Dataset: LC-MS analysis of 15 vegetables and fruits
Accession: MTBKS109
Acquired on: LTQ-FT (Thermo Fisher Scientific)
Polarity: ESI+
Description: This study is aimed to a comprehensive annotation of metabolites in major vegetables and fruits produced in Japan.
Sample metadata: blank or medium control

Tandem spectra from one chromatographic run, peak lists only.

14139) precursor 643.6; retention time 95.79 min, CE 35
	237.1|65
	266.9|74
	288.9|82
	294.6|88
	325.3|78
	335.4|999
	336.4|836
	337.2|137
	338.2|56
	357.2|136
	380.2|65
	411.1|82
	429.3|65
	493.2|75
	542.3|127
	546.3|139
	554.1|78
	556.3|92
	572.6|99
	577.5|132
	595.1|121
	599.5|116
	606.2|63
	607.5|82
	608.7|131
	620.7|59
	626.2|311
	627.2|109

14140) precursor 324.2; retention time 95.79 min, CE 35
	212.1|34
	268.1|999
	306.0|22

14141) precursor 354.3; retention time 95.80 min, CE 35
	207.2|22
	295.2|53
	309.4|30
	313.2|999
	318.3|37
	326.6|29
	331.0|381
	336.2|322
	337.3|58

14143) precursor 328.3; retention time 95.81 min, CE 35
	110.9|22
	129.0|32
	129.9|30
	142.9|26
	213.0|30
	214.0|40
	228.1|47
	250.3|54
	282.3|83
	292.3|44
	310.2|999
	328.1|26

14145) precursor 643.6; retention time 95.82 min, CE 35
	237.1|121
	251.1|118
	294.6|140
	327.2|174
	336.2|373
	337.4|599
	393.1|159
	417.2|181
	432.1|132
	433.4|156
	469.0|203
	497.6|228
	510.3|189
	535.8|144
	544.4|117
	557.5|119
	564.5|165
	571.3|245
	585.5|192
	598.6|144
	599.5|219
	607.4|285
	609.2|136
	610.3|403
	613.2|186
	627.2|999
	628.0|161
	629.2|249

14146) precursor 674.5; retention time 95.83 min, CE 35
	191.0|138
	210.9|121
	235.1|139
	252.4|202
	274.5|134
	281.5|146
	323.0|259
	329.2|158
	354.4|237
	366.4|130
	372.4|117
	406.2|132
	456.8|151
	459.6|119
	493.6|191
	514.6|220
	559.7|150
	571.1|175
	585.4|157
	586.8|180
	593.2|167
	614.3|194
	616.3|146
	642.7|139
	646.8|136
	656.0|999
	657.0|416
	657.7|225

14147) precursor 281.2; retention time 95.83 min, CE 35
	92.9|45
	94.9|183
	97.0|58
	100.9|75
	107.0|66
	108.9|104
	120.9|65
	122.9|98
	132.9|41
	135.1|146
	137.1|57
	149.1|194
	151.0|43
	157.0|43
	163.1|55
	177.1|72
	183.4|45
	191.0|54
	199.2|46
	212.9|57
	225.0|64
	239.1|51
	241.1|81
	247.1|377
	248.1|304
	265.1|999
	266.2|343
	267.0|76

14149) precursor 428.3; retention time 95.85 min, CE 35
	154.0|81
	182.9|83
	185.1|147
	186.1|115
	247.3|90
	267.2|103
	268.9|74
	296.4|80
	302.1|115
	308.9|80
	309.6|101
	318.0|104
	340.9|83
	354.8|78
	358.0|127
	361.4|163
	379.0|369
	381.8|326
	383.2|144
	385.8|138
	387.0|195
	392.4|143
	397.2|402
	398.9|119
	405.1|85
	409.3|195
	410.3|999
	411.3|94

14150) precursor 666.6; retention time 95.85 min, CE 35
	240.1|133
	255.2|90
	268.9|107
	279.1|118
	283.3|168
	311.3|379
	313.2|170
	384.4|100
	387.3|108
	389.3|116
	407.7|101
	466.8|96
	469.6|93
	502.4|123
	557.7|159
	570.1|117
	601.0|317
	610.7|126
	615.5|141
	619.2|318
	621.4|159
	622.3|103
	623.2|212
	632.6|337
	637.0|108
	638.6|168
	650.3|999
	651.5|196

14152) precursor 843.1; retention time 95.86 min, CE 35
	255.1|268
	403.4|771
	431.9|224
	433.7|318
	435.2|274
	450.5|193
	466.6|448
	533.3|250
	545.6|373
	548.7|392
	584.4|366
	609.4|193
	641.5|215
	702.1|342
	712.6|999
	754.9|230
	761.0|405
	773.2|376
	784.8|448
	788.0|318
	798.6|665
	804.2|218
	806.7|529
	817.6|597
	821.0|560
	824.2|892
	825.4|912
	842.8|678

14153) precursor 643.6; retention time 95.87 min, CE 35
	207.1|121
	243.3|158
	277.3|219
	308.5|112
	309.5|115
	335.6|134
	336.5|385
	337.5|357
	347.4|112
	363.5|165
	372.1|157
	467.2|140
	473.8|160
	477.0|137
	524.6|193
	555.0|107
	557.3|118
	581.9|184
	586.2|191
	596.4|140
	598.9|211
	599.9|191
	601.2|127
	604.5|122
	609.2|262
	627.4|999
	628.3|758
	629.4|134

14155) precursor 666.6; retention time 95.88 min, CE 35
	270.1|88
	282.8|89
	283.6|68
	287.3|72
	306.4|63
	312.6|79
	340.8|102
	345.4|95
	407.0|72
	496.7|77
	531.5|68
	562.0|92
	569.5|66
	579.4|79
	583.5|59
	601.2|99
	605.2|126
	608.5|135
	615.5|99
	622.7|125
	626.4|234
	632.7|151
	637.5|217
	648.0|57
	650.3|999
	651.0|119
	651.6|85
	658.5|175
